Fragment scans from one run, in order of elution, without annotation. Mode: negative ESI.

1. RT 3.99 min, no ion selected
strong (>30%): 452.2
medium (5-30%): 322.3 340.0 428.5 508.9 517.6 532.2 616.0 821.4
weak (<5%): 379.3 385.7

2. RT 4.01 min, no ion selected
strong (>30%): 301.5 321.0 404.8 428.5 452.1
medium (5-30%): 359.6 392.0 411.2 446.6 482.5 490.0 540.5 779.2
weak (<5%): 314.5

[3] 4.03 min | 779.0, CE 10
strong (>30%): 495.0 534.9 554.9 594.9 738.9 758.8 778.9
medium (5-30%): 397.0 447.0 474.9 487.0 514.9 574.9 718.8

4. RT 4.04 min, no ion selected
strong (>30%): 360.0 383.4 452.3
medium (5-30%): 323.2 341.0 351.4 404.5 427.0 462.4 485.2 562.0
weak (<5%): 466.5 779.3

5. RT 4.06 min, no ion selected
strong (>30%): 302.8 405.0 419.9 452.1 847.0
medium (5-30%): 311.5 320.2 358.8 441.4 490.6

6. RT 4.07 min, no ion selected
strong (>30%): 304.9 318.0 416.7 452.1 523.3 824.0 896.0
medium (5-30%): 339.6 378.8 400.0 777.6

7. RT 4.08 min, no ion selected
strong (>30%): 340.5 358.0 452.2 491.0
medium (5-30%): 399.6 404.4 435.2 677.4 805.6 957.2

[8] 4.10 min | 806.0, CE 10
strong (>30%): 665.9 745.9 805.9
medium (5-30%): 301.2 327.2 386.9 393.9 454.2 561.9 580.0 601.9 641.8 642.8 680.0

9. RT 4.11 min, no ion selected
strong (>30%): 353.2 359.3 377.0 405.0 452.1
medium (5-30%): 322.0 397.4 413.5 457.0 475.6

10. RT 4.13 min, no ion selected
strong (>30%): 323.2 358.7 403.0 452.1 469.7 540.3 779.1
medium (5-30%): 379.2 387.2 464.0 743.0
weak (<5%): 510.5

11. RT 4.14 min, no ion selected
strong (>30%): 340.3 392.6 452.4 532.1 540.3
medium (5-30%): 326.2 407.0 410.6 419.2 504.6 510.6 574.0 777.7

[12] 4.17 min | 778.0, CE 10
strong (>30%): 533.9 757.8 777.9
medium (5-30%): 330.0 343.0 347.9 412.9 514.0 531.9 573.9 617.9 633.9 677.9 697.9

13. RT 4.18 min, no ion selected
strong (>30%): 451.8 524.0
medium (5-30%): 314.3 322.8 339.2 418.4 423.9 442.0 540.8 563.1 702.9 805.1
weak (<5%): 378.7 730.7

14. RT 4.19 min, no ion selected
strong (>30%): 318.4 341.5 359.2 405.0 452.2 480.5 540.0 763.0 818.6
medium (5-30%): 390.0 420.0 512.5 524.8 654.0

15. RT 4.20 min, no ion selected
strong (>30%): 359.2 400.1 452.2 499.1 540.5 616.0 654.0 765.0 778.5 806.0
medium (5-30%): 302.5 339.3 404.0 426.1

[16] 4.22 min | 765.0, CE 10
strong (>30%): 473.2 540.9 560.9 580.9 620.9 644.9 664.9 704.9 724.8 744.8 764.9
medium (5-30%): 565.5 576.9 600.9

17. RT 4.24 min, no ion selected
strong (>30%): 452.1
medium (5-30%): 341.0 376.5 391.7 447.4 498.0 540.2 689.4 795.5
weak (<5%): 302.0 358.9 371.4 511.2 519.6

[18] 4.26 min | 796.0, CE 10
strong (>30%): 342.9 372.9 473.1 474.3 510.0 511.9 519.1 569.9 691.8 775.8 795.8
medium (5-30%): 402.0 519.9 675.8

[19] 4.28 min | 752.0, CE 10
strong (>30%): 437.0 473.3 474.2 507.9 583.9 691.9 711.9 751.8
medium (5-30%): 439.9 487.9 503.9 586.0 588.0 605.9

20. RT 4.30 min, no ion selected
strong (>30%): 452.2
medium (5-30%): 339.4 396.2 427.7 531.9 540.5
weak (<5%): 321.3 362.9 392.2 402.6 420.0 422.0 462.0 523.7

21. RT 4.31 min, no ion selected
strong (>30%): 452.2 540.4
medium (5-30%): 392.5 398.0 401.2 437.3 508.0
weak (<5%): 302.0 341.4 370.5 409.2 480.6 717.6 780.9

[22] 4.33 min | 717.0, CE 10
strong (>30%): 510.9 552.9 576.9 656.8 676.8 696.8 716.9
medium (5-30%): 301.1 452.9 470.9 488.9 492.9 596.9 616.9

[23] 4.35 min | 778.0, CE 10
strong (>30%): 255.4 381.0 473.9 551.9 554.0 571.9 594.0 618.0 677.9 718.4 737.9 757.9 777.9 778.1

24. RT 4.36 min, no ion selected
strong (>30%): 452.2
medium (5-30%): 359.1 391.1 480.9 490.1 540.3
weak (<5%): 314.9 470.4 513.7 522.0 531.5 761.1 777.2 819.4

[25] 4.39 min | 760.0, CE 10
strong (>30%): 153.0 391.2 409.2 559.6 561.5 673.3 719.8 739.9 759.8 760.4
medium (5-30%): 255.2 403.0 417.2 639.8

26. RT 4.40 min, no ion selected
strong (>30%): 452.3
medium (5-30%): 358.9 363.2 378.1 392.5 540.2 778.0 805.0
weak (<5%): 405.4 472.4 521.0 524.5 535.0 555.3

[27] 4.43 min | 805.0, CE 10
strong (>30%): 359.0 447.0 497.0 518.9 579.0 618.9 620.9 624.9 644.9 658.9 664.8 684.9 784.9 804.8

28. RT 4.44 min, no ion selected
strong (>30%): 452.4 540.4
medium (5-30%): 319.7 340.0 359.0 379.9 393.3 400.6 418.2 481.2 489.5 525.1 760.0 778.0

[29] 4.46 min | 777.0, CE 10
strong (>30%): 318.9 451.0 488.9 511.0 550.9 572.9 593.0 610.8 656.9 677.0 696.9 736.8 756.9 776.9

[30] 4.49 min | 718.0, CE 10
strong (>30%): 573.9 577.9 601.7 617.9 637.9 657.9 697.9 717.9
medium (5-30%): 399.9 415.9 477.9 511.9 533.8 677.8

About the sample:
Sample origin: Mus musculus
Instrument: ABI Sciex 5500 QTrap
Study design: Lipidomics of mouse embryonic lenses at E18.5 comparing Gpx4 knockout with wild type to test how GPX4 loss affects phospholipids and oxidized phospholipids. Four pooled lens samples per genotype were each acquired with three scan types.
Method: precursor scan 255, negative mode, C18
Material: embryonic eye lens
Genotype: wild type
Time: embryonic day 18.5
Sample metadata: sample source: Eye lens tissue
Dataset: Deficiency in glutathione peroxidase 4 (GPX4) results in abnormal lens development and newborn cataract
